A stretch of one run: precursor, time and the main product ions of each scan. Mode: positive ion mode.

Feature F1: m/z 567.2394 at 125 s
59.061 16
185.081 1
259.013 1
453.114 2
510.363 2
526.226 4
526.272 1
532.331 1
565.452 3
567.237 100

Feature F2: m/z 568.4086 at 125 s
104.107 2
184.072 11
492.343 6
510.355 100
568.404 18

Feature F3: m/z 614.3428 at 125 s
89.062 2
104.106 3
133.085 6
177.110 5
262.089 2
271.275 2
315.281 2
415.253 19
451.217 19
473.262 26
532.333 100
554.235 3
554.273 2
554.314 10
597.453 15
614.338 83

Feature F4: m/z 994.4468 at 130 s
292.299 1
321.026 1
377.091 14
433.154 24
446.305 3
464.311 58
487.657 1
489.217 100
506.240 32
506.373 2
510.366 1
530.365 2
531.265 1
531.284 1
532.339 2
580.379 9
865.293 6
865.331 3
921.344 4
921.378 3
977.422 8
994.450 55

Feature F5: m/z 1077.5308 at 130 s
59.063 1
547.273 11
589.328 100
1017.624 1
1077.544 20

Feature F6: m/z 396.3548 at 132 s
119.085 3
133.091 3
135.089 3
175.147 4
185.131 4
189.126 3
189.167 4
195.123 11
196.126 16
197.128 13
199.147 3
203.181 8
269.227 20
287.239 29
295.195 100
313.204 4
336.223 4
355.213 12
361.276 8
379.287 38
379.335 27
396.359 25

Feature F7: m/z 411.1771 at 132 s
59.069 8
88.110 3
89.056 4
107.082 3
119.082 8
133.063 100
133.084 5
135.083 11
205.081 1
213.077 7
213.093 6
215.115 1
243.102 6
296.174 7
304.697 14
304.727 2
310.171 54
327.083 7
353.234 5
370.188 7
394.260 2
394.327 6

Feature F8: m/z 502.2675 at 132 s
88.112 1
161.961 1
305.215 1
359.203 1
441.207 20
443.257 2
459.241 5
461.226 1
484.274 1
485.358 1
500.691 1
502.269 100

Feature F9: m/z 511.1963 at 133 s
104.107 3
105.111 1
125.000 1
184.072 17
185.076 4
258.108 1
327.294 1
328.293 1
455.135 26
492.341 1
493.348 8
511.200 100

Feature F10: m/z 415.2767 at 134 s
119.085 14
135.079 1
295.194 100
295.224 2
296.192 3
313.206 4
355.217 20
355.252 4
398.367 1
415.279 54

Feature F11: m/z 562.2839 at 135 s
74.096 1
119.083 1
161.959 3
162.954 3
236.000 2
245.004 1
341.309 2
379.247 2
411.178 2
441.205 80
452.162 1
459.201 2
459.226 4
500.653 2
501.159 3
502.258 100
503.255 18
503.277 4
531.271 5

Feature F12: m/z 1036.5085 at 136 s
263.136 5
486.304 10
492.354 27
506.340 16
506.358 10
506.378 11
531.284 99
548.297 25
548.320 20
719.362 23
719.400 29
719.439 35
780.383 4
780.414 12
780.446 12
780.496 28
780.525 32
975.658 22
1018.499 14
1036.514 100

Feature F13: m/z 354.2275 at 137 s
84.081 1
103.075 4
121.098 2
209.085 2
253.115 2
294.221 2
295.193 100
296.196 5
296.205 2
313.207 1
313.280 1
336.214 6
336.233 5
336.289 3
337.316 7

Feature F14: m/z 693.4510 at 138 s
377.199 4
395.206 1
415.272 1
437.206 1
573.273 1
573.360 1
573.417 37
578.514 4
591.422 1
633.357 1
633.423 10
651.436 1
691.216 1
691.292 1
693.457 100

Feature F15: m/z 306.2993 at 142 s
57.073 1
57.077 2
71.048 1
71.088 3
85.101 2
89.061 38
107.070 100
113.059 2
219.177 7
227.189 2
271.118 6
271.149 1
271.161 1
289.150 4
289.204 2
289.274 86
306.296 45

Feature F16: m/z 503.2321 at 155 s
88.111 3
89.107 3
147.017 12
175.011 1
241.064 4
321.029 30
377.092 93
402.373 7
433.138 5
433.157 25
443.183 5
447.161 10
459.167 2
460.231 4
460.264 7
485.306 5
486.359 9
503.236 100

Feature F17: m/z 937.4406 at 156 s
301.140 36
583.385 1
637.309 2
659.288 92
937.444 100

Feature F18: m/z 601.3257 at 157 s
71.062 18
133.088 4
177.103 2
177.113 1
184.074 9
341.302 2
415.264 4
416.268 5
541.138 5
583.402 2
592.916 1
601.327 100

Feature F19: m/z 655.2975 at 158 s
337.022 2
393.087 2
394.089 2
469.114 1
470.119 1
525.180 4
526.183 9
581.243 12
582.246 31
636.273 1
637.305 10
638.307 100
639.313 2

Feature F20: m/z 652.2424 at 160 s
100.111 1
184.074 12
579.212 7
635.286 100
635.389 2
643.293 4
650.323 1

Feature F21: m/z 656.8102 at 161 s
337.022 2
338.027 1
393.084 2
394.084 1
395.091 2
470.120 1
471.124 1
525.181 4
526.180 3
527.187 7
581.243 22
582.244 9
583.248 35
584.246 3
637.307 58
638.304 5
639.311 100
640.316 10
648.299 2
654.335 11
656.807 25

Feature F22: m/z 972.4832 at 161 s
525.181 2
581.241 13
637.304 100
638.310 9
654.331 40
655.336 3
972.483 37

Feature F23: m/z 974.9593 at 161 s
581.241 11
582.251 2
637.306 93
638.308 11
639.310 6
640.308 2
641.311 2
654.328 22
655.337 4
656.347 1
659.287 67
660.288 6
966.440 6
966.932 1
971.832 1
974.962 100

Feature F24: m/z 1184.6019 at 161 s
119.084 2
263.127 1
307.116 2
397.202 5
411.180 2
531.274 100
548.300 13
637.307 10
654.335 5
1184.597 68

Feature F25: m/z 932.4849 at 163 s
279.158 2
581.247 8
637.308 100
654.332 55
932.486 15

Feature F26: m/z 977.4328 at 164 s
340.323 1
341.123 2
341.254 2
638.303 3
639.307 2
640.323 1
659.287 80
659.774 2
660.288 4
661.298 2
675.243 2
675.264 1
917.466 1
977.444 100

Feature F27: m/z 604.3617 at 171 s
74.097 12
81.037 1
119.082 2
263.123 3
324.233 1
325.266 18
326.274 19
397.205 2
441.320 2
463.379 1
531.276 9
604.360 100

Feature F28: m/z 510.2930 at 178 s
104.107 5
124.937 1
133.083 1
167.976 5
184.073 10
283.173 2
449.242 35
467.254 1
492.339 4
493.400 3
508.681 1
510.292 100

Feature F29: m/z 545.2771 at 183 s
144.944 1
165.029 3
183.041 11
229.001 29
361.098 1
379.105 9
433.789 1
435.169 100
545.278 57

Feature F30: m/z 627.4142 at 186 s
59.061 2
59.070 1
88.110 1
203.138 3
219.173 100
220.172 1
285.135 1
301.140 9
349.274 4
413.256 1
498.254 1
545.204 3
554.318 1
567.200 3
569.232 6
610.395 12

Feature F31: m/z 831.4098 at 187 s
301.138 15
419.180 1
487.232 2
532.265 1
553.254 100
771.496 13
787.528 3
814.353 4
831.411 45

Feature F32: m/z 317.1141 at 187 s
59.070 1
98.973 3
146.081 2
199.085 1
233.150 2
256.962 12
258.249 1
258.266 2
275.169 1
282.241 2
300.260 2
317.114 100

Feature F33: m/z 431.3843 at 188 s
59.060 1
81.075 1
88.109 5
147.118 4
153.061 10
161.035 4
165.089 4
173.131 2
226.190 5
228.195 5
244.189 10
244.245 5
279.105 3
311.305 8
312.303 23
371.231 6
373.230 3
373.286 4
414.372 3
431.388 100

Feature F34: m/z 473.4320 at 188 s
59.062 100
88.112 21
267.117 4
301.145 10
367.271 5
413.256 23
413.276 16
414.261 7
420.230 5
429.189 6
429.233 5
438.289 5
438.393 6
473.436 16

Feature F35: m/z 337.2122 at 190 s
59.062 100
216.949 3
254.063 2
254.107 2
263.229 2
279.102 12
337.216 73

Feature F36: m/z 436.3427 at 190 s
59.061 1
60.082 1
71.086 1
113.131 1
149.022 21
167.029 4
183.948 3
256.955 2
261.039 8
265.147 3
269.259 1
279.154 7
367.284 3
377.125 10
377.147 2
391.285 27
395.105 2
401.311 2
419.312 2
419.321 3
419.338 4
436.346 100

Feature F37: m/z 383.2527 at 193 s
301.141 8
323.226 95
324.229 2
341.236 3
383.256 100

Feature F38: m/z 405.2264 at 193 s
59.060 1
195.116 1
253.252 2
323.226 100
327.288 1
328.286 1
341.236 3
345.214 21
345.305 2
364.061 2
364.224 3
364.252 15
369.253 2
388.197 2
405.226 80

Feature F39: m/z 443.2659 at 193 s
309.209 40
323.225 100
324.232 3
341.238 4
383.251 28
401.259 2
443.263 78

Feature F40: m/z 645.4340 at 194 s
301.077 5
301.140 100
367.276 9
459.275 2
525.185 1
525.260 1
585.398 3

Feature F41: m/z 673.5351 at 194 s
329.243 100
367.282 20
389.266 6
613.499 3
673.537 79

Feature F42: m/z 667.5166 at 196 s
309.208 14
323.225 9
327.226 1
341.236 1
383.246 3
607.497 12
667.519 100

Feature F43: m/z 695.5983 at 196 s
59.062 2
329.244 1
350.306 9
351.307 100
367.282 1
368.290 2
580.533 2
635.482 3
693.407 2
695.603 41

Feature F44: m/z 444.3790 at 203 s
59.062 44
88.109 1
185.111 1
185.118 1
267.266 1
310.221 1
311.297 1
323.227 3
324.232 9
342.246 1
367.331 1
384.241 1
384.260 3
384.317 1
386.254 1
391.377 1
409.368 1
427.324 1
427.342 1
427.363 1
427.391 3
444.379 100

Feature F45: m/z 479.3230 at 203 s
59.062 10
88.076 2
88.112 100
89.073 1
89.115 25
149.023 1
420.321 1
479.324 45

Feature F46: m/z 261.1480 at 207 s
54.984 12
98.975 100
99.979 28
140.004 35
141.005 3
142.033 8
156.101 9
158.993 34
159.003 6
159.034 38
160.004 27
160.032 22
200.052 15
200.058 7
201.068 13
220.090 3
226.181 11
242.939 29

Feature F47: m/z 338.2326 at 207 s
55.058 2
59.062 100
59.085 1
60.057 1
60.064 9
60.083 19
69.077 2
127.075 2
149.029 6
187.116 3
302.201 1
303.188 3

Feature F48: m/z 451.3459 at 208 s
59.062 26
60.056 1
60.065 7
60.080 2
60.086 1
88.114 1
151.074 2
173.069 1
173.077 4
331.122 1
392.292 5
434.223 2
451.344 100

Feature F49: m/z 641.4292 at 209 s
219.170 56
301.135 20
363.244 6
363.266 27
363.296 8
579.220 4
581.256 5
624.386 10
641.432 100

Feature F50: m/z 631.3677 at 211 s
59.063 1
101.106 4
119.082 1
163.107 1
219.173 33
241.093 3
301.136 2
353.187 5
353.261 9
413.268 7
527.309 1
532.278 6
543.440 2
570.255 2
571.222 9
571.259 4
571.380 4
571.495 2
573.440 2
596.427 2
631.376 100

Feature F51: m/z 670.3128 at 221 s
329.095 2
409.059 2
541.152 6
597.221 22
651.220 1
653.281 100
670.309 24

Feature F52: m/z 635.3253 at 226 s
163.111 2
215.138 1
219.174 3
223.052 1
241.193 1
271.208 2
279.114 2
361.092 3
411.075 1
417.165 1
467.137 6
523.200 12
579.266 18
618.413 2
633.302 1
635.326 100

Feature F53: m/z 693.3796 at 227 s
59.062 2
301.137 4
302.141 4
303.138 1
303.154 1
413.268 6
414.270 14
415.272 11
577.519 1
578.523 10
633.284 1
635.311 1
693.379 100

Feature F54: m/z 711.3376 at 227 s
59.061 4
59.072 2
229.166 1
266.976 19
317.109 1
321.200 2
321.214 1
321.241 6
321.329 2
413.262 14
414.279 3
433.247 2
433.323 6
433.345 1
583.102 1
609.119 1
609.155 12
651.116 4
651.377 8
667.168 1
670.237 2
711.339 100

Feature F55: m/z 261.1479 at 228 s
88.107 4
88.117 4
98.974 100
99.978 17
140.000 22
141.006 40
141.039 16
142.082 5
158.997 28
159.032 21
159.997 19
160.030 5
160.039 18
200.061 9
201.026 13
201.063 18
201.093 7
202.103 7
220.064 4
226.114 4
226.190 8
244.123 6

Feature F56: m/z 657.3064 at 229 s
59.061 1
219.171 1
266.170 1
267.123 1
267.172 3
342.226 1
379.308 1
413.264 2
414.268 1
527.354 2
555.134 1
592.373 2
595.182 1
596.942 4
597.305 1
640.336 2
657.307 100

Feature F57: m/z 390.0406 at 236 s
57.075 12
69.070 10
88.109 15
129.057 16
149.024 18
167.030 19
181.014 26
279.158 12
280.149 12
297.276 12
349.050 24
349.069 30
355.064 41
355.210 41
355.281 59
355.297 30
372.253 37
372.317 23
373.194 23
373.268 55
373.319 100
390.044 14

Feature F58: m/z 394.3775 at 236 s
57.069 6
59.062 68
102.129 4
113.129 5
127.084 5
149.021 75
150.026 87
151.026 100
152.031 32
167.031 7
168.036 18
169.036 11
195.117 10
263.149 7
280.161 11
281.165 8
282.167 14
305.297 4
376.358 13
377.319 5
377.346 9
394.374 71

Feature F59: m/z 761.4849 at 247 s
163.111 1
179.106 3
184.072 3
203.142 1
219.173 70
632.331 1
688.396 3
744.460 10
761.486 100

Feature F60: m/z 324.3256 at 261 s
86.097 1
121.028 1
149.023 35
205.085 14
279.092 2
279.160 30
282.178 1
307.245 1
324.326 100

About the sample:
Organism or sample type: Mus musculus
Treatment: control diet
Time: 24 weeks of age
Material: sciatic nerve
Strain: C57BL/6
Project: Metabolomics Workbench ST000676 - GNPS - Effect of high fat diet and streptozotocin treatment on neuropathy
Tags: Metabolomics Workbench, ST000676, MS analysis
